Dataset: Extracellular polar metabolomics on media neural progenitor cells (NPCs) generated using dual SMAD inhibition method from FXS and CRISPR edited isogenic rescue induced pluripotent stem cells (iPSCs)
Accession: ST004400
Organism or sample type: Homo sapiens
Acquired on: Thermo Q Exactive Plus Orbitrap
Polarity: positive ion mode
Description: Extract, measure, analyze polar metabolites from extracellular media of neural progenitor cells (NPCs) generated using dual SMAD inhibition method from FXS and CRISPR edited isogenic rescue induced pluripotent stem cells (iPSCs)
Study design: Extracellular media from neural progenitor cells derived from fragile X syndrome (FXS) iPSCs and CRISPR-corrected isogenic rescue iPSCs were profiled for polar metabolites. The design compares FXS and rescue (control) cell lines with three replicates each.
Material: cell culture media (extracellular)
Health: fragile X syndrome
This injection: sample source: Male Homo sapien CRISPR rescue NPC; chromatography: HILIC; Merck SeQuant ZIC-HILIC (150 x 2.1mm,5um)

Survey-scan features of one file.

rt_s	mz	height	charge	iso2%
217	99.056	2.2e5	-	-
217	240.143	8.3e4	-	-
218	134.081	2.7e5	-	-
218	253.128	2.1e5	-	-
218	93.045	2.0e5	-	-
218	136.067	1.7e5	-	-
218	189.113	1.2e5	-	-
218	179.119	1.1e5	-	-
218	252.144	9.1e4	-	-
218	251.138	8.5e4	-	-
218	168.102	8.0e4	-	-
219	320.294	3.7e5	1	-
219	233.078	3.3e5	-	-
219	140.070	3.3e5	-	-
219	136.087	2.0e5	-	-
219	305.157	1.9e5	-	-
219	170.065	1.8e5	-	-
219	179.063	1.7e5	-	-
219	254.102	9.2e4	-	-
219	182.084	7.9e4	-	-
219	182.165	7.8e4	-	-
221	193.097	4.4e5	-	-
221	170.091	3.0e5	-	-
221	147.091	1.6e5	-	-
221	214.107	1.5e5	-	-
221	761.392	1.4e5	-	-
221	170.100	1.3e5	-	-
221	177.138	1.1e5	-	-
221	202.126	9.7e4	-	-
221	250.118	9.4e4	-	-
221	454.213	9.3e4	-	-
221	555.241	8.5e4	-	-
221	169.133	7.2e4	-	-
222	423.162	1.8e5	-	-
222	164.056	1.2e5	-	-
222	176.070	1.1e5	-	-
222	268.127	1.0e5	-	-
222	232.118	9.8e4	-	-
224	137.071	2.9e5	-	-
224	274.054	1.2e5	-	-
